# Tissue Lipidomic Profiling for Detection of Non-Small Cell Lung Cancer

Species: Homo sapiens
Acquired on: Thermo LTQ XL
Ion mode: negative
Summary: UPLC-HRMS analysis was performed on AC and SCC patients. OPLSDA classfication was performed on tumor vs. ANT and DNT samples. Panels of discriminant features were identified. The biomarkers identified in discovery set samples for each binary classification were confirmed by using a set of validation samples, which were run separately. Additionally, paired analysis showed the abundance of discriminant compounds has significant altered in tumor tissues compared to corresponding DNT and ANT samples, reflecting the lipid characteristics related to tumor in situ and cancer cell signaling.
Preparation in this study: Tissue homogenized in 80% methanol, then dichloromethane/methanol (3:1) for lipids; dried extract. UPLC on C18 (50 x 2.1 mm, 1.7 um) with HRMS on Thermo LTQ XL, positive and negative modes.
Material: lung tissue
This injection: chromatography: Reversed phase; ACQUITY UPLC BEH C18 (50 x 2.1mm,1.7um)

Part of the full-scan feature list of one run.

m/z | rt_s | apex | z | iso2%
650.4985 | 630 | 5.8e5 | 1 | -
729.5434 | 630 | 5.4e5 | - | -
652.5447 | 630 | 4.9e5 | - | -
900.5947 | 630 | 2.4e5 | 1 | -
706.5523 | 630 | 2.0e5 | - | -
131.0352 | 630 | 1.4e5 | - | -
1170.2607 | 630 | 1.2e5 | - | -
774.5669 | 632 | 1.2e6 | - | -
653.5481 | 632 | 1.0e6 | 1 | 13
764.5581 | 632 | 9.7e5 | 1 | -
626.5288 | 632 | 6.7e5 | - | -
908.6237 | 632 | 5.2e5 | 1 | 18
772.5875 | 632 | 2.6e5 | 1 | -
117.0187 | 632 | 1.0e5 | - | -
1170.7610 | 632 | 7.5e4 | - | -
235.0625 | 633 | 2.0e5 | - | -
923.6495 | 633 | 1.6e5 | 1 | -
208.1536 | 633 | 7.1e4 | - | -
236.0573 | 633 | 7.0e4 | - | -
795.6397 | 634 | 2.4e5 | 1 | 26
911.6254 | 635 | 1.2e5 | 1 | -
842.6291 | 635 | 7.5e4 | - | -
756.5773 | 636 | 8.9e5 | 1 | -
133.0130 | 636 | 7.7e5 | - | -
141.0195 | 636 | 4.6e5 | - | -
976.6501 | 636 | 2.4e5 | 1 | -
888.6251 | 636 | 1.3e5 | - | -
845.6326 | 636 | 1.0e5 | 1 | -
872.6512 | 636 | 8.8e4 | - | -
679.5638 | 637 | 8.3e5 | 1 | -
899.6879 | 637 | 1.1e5 | 1 | -
859.6714 | 637 | 1.0e5 | - | -
763.5344 | 637 | 9.1e4 | - | -
888.5691 | 637 | 8.4e4 | - | -
115.0387 | 637 | 7.5e4 | - | -
859.5371 | 637 | 7.0e4 | - | -
678.5602 | 638 | 4.9e5 | - | -
193.0347 | 638 | 8.1e4 | - | -
886.6193 | 638 | 8.1e4 | - | -
170.0460 | 638 | 7.2e4 | - | -
